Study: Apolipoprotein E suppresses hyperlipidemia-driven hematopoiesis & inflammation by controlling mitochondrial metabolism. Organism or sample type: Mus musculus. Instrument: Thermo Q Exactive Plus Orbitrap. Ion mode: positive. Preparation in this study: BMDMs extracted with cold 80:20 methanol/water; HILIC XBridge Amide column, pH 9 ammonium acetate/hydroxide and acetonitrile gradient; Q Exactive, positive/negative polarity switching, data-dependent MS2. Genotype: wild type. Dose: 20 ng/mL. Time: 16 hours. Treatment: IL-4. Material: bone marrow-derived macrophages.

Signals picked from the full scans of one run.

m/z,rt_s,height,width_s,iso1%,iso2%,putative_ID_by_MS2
184.073,828,1.4e8,15,5,1,C5H15NO4P+
206.055,828,2.8e7,15,5,1,
64.016,828,9.9e6,36,-,-,
222.029,828,7.2e6,14,5,7,
367.139,828,3.8e6,10,10,2,
83.060,830,9.1e6,51,-,-,
132.102,830,4.0e6,17,-,-,C6H14NO2+
64.016,835,8.6e6,7,-,-,
83.060,848,7.6e6,7,-,-,
105.042,871,5.7e6,62,-,-,
133.097,874,3.2e7,30,0,-,
83.060,874,9.0e6,34,-,-,
116.071,874,7.5e6,33,5,-,C5H10NO2+
165.051,874,5.3e6,30,4,13,
246.181,874,2.9e6,17,11,-,
115.087,874,2.6e6,30,6,-,
81.045,874,2.4e6,57,-,-,
134.100,874,1.9e6,28,6,-,
132.102,876,4.2e6,51,-,-,C6H14NO2+
90.055,876,3.5e6,122,-,-,
570.998,876,1.7e6,20,26,15,
260.197,877,3.1e7,18,13,1,
508.003,877,1.5e7,25,11,3,
525.029,877,2.2e6,22,11,3,
529.987,877,2.0e6,25,12,-,
186.058,879,1.8e6,254,7,-,
175.119,882,3.7e7,27,6,-,Arginine; C6H14N4O2 [M+H]+
142.026,882,2.8e6,93,-,-,
357.249,882,1.9e6,18,17,-,
189.160,884,1.4e7,22,9,-,
123.055,884,3.1e6,66,-,-,C6H6N2O [M+H]+
64.016,887,6.6e6,12,-,-,
64.016,892,6.2e6,8,-,-,
146.165,892,2.5e6,12,8,-,spermidine; C7H19N3 [M+H]+
83.060,894,8.3e6,27,-,-,
147.113,896,8.9e7,18,7,-,
130.086,896,2.2e7,20,5,-,C6H12NO2+
129.102,896,1.8e6,22,5,-,
613.158,899,2.6e7,12,25,10,
635.141,901,1.6e6,12,27,8,
